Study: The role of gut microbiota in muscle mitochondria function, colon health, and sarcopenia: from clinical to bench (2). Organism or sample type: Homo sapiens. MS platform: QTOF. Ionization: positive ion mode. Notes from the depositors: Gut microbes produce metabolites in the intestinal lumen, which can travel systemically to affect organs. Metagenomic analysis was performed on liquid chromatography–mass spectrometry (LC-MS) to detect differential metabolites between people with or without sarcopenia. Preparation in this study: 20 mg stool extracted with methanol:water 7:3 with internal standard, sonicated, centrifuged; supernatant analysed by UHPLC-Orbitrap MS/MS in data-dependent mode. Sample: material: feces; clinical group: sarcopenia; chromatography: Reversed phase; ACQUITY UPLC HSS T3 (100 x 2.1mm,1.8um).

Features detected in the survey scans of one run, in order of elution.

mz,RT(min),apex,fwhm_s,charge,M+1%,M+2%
130.2,7.38,3.8e2,35,-,-,-
451.3,7.39,4.2e2,10,-,-,-
421.3,7.39,3.1e2,2,-,-,-
391.2,7.39,7.1e2,8,-,-,-
718.3,7.39,5.2e2,8,-,-,-
443.3,7.39,4.1e2,3,-,-,-
281.2,7.39,3.9e2,3,-,-,-
305.2,7.40,5.9e2,4,-,-,-
327.1,7.40,4.0e2,3,-,-,-
571.3,7.42,1.5e3,2,-,-,-
201.1,7.42,1.5e3,3,-,-,-
593.3,7.42,1.0e3,2,-,-,-
135.0,7.42,4.2e2,2,-,-,-
353.2,7.45,3.0e2,6,-,-,-
288.2,7.46,2.3e3,3,-,-,-
357.3,7.46,1.1e3,3,-,-,-
251.2,7.46,6.5e2,13,-,-,-
275.2,7.46,2.8e2,3,-,-,-
269.2,7.48,1.0e3,17,-,-,-
517.3,7.48,3.7e2,16,-,-,-
321.2,7.48,3.1e2,6,-,-,-
286.2,7.49,3.1e2,5,-,-,-
581.2,7.49,1.1e3,4,1,58,27
307.2,7.49,4.0e2,6,-,-,-
337.2,7.50,3.6e2,11,-,-,-
535.3,7.50,3.0e2,13,-,-,-
261.1,7.51,3.1e2,3,-,-,-
223.2,7.51,2.8e2,3,-,-,-
309.2,7.52,6.2e2,9,-,-,-
281.2,7.52,5.4e2,7,-,-,-
339.0,7.53,5.8e2,84,-,-,-
437.3,7.53,4.2e2,9,-,-,-
327.3,7.53,3.1e2,2,-,-,-
409.3,7.53,7.6e2,4,-,-,-
297.2,7.53,4.7e2,7,-,-,-
519.3,7.54,5.3e2,17,-,-,-
473.3,7.54,2.8e2,5,-,-,-
426.3,7.54,2.7e2,2,-,-,-
768.5,7.58,1.2e3,3,1,47,-
421.3,7.58,1.2e3,4,-,-,-
474.2,7.58,7.4e2,2,-,-,-
407.3,7.58,4.9e2,2,-,-,-
434.3,7.58,3.3e2,4,-,-,-
435.3,7.61,6.0e2,9,-,-,-
433.3,7.62,1.2e3,3,-,-,-
430.3,7.62,4.5e2,5,-,-,-
315.2,7.63,6.7e2,2,-,-,-
333.2,7.64,7.1e2,3,-,-,-
429.2,7.65,2.1e3,3,-,-,-
819.5,7.65,1.5e3,3,1,49,-
408.3,7.65,1.0e3,3,1,34,-
498.2,7.65,9.5e2,3,-,-,-
309.3,7.65,7.9e2,3,-,-,-
426.3,7.65,5.6e2,3,-,-,-
449.3,7.65,4.2e2,3,-,-,-
882.5,7.65,3.8e2,2,-,-,-
595.3,7.68,3.8e2,7,-,-,-
279.2,7.68,2.5e2,3,-,-,-
435.3,7.69,6.1e2,4,-,-,-
428.3,7.69,3.6e2,2,-,-,-
95.1,7.69,3.0e2,3,-,-,-
827.5,7.70,5.7e2,2,-,-,-
383.2,7.72,1.8e3,3,1,26,-
267.2,7.72,9.5e2,4,-,-,-
107.1,7.72,8.2e2,2,-,-,-
307.2,7.72,7.3e2,3,-,-,-
465.2,7.72,5.0e2,2,-,-,-
386.2,7.72,4.6e2,3,-,-,-
460.3,7.73,1.4e3,4,1,33,-
846.4,7.73,1.1e3,2,1,52,-
473.3,7.73,9.3e2,4,-,-,-
716.5,7.73,6.0e2,3,-,-,-
77.0,7.73,4.0e2,2,-,-,-
91.1,7.73,1.3e3,4,-,-,-
446.3,7.73,7.4e2,4,-,-,-
397.2,7.73,5.0e2,3,-,-,-
867.4,7.73,4.5e2,2,-,-,-
547.3,7.75,1.9e3,4,1,34,-
569.3,7.76,2.9e2,4,-,-,-
233.2,7.77,3.0e2,3,-,-,-
291.2,7.78,1.4e3,8,-,-,-
337.2,7.78,8.5e2,13,-,-,-
499.3,7.78,5.9e2,3,-,-,-
313.2,7.78,5.1e2,2,-,-,-
81.1,7.78,3.4e2,3,-,-,-
406.3,7.79,7.1e2,3,-,-,-
411.2,7.79,5.7e2,2,-,-,-
181.0,7.80,1.5e3,37,-,-,-
339.0,7.80,6.1e2,35,-,-,-
335.3,7.80,5.1e2,4,-,-,-
428.3,7.80,3.7e2,3,-,-,-
453.3,7.80,3.0e2,2,-,-,-
440.3,7.81,6.8e2,2,-,-,-
303.3,7.81,4.3e2,12,-,-,-
595.3,7.81,3.6e2,8,-,-,-
95.1,7.81,2.7e2,4,-,-,-
353.3,7.82,1.5e3,4,-,-,-
365.4,7.82,5.4e2,4,-,-,-
519.3,7.82,4.4e2,4,-,-,-
377.3,7.82,3.2e2,3,-,-,-
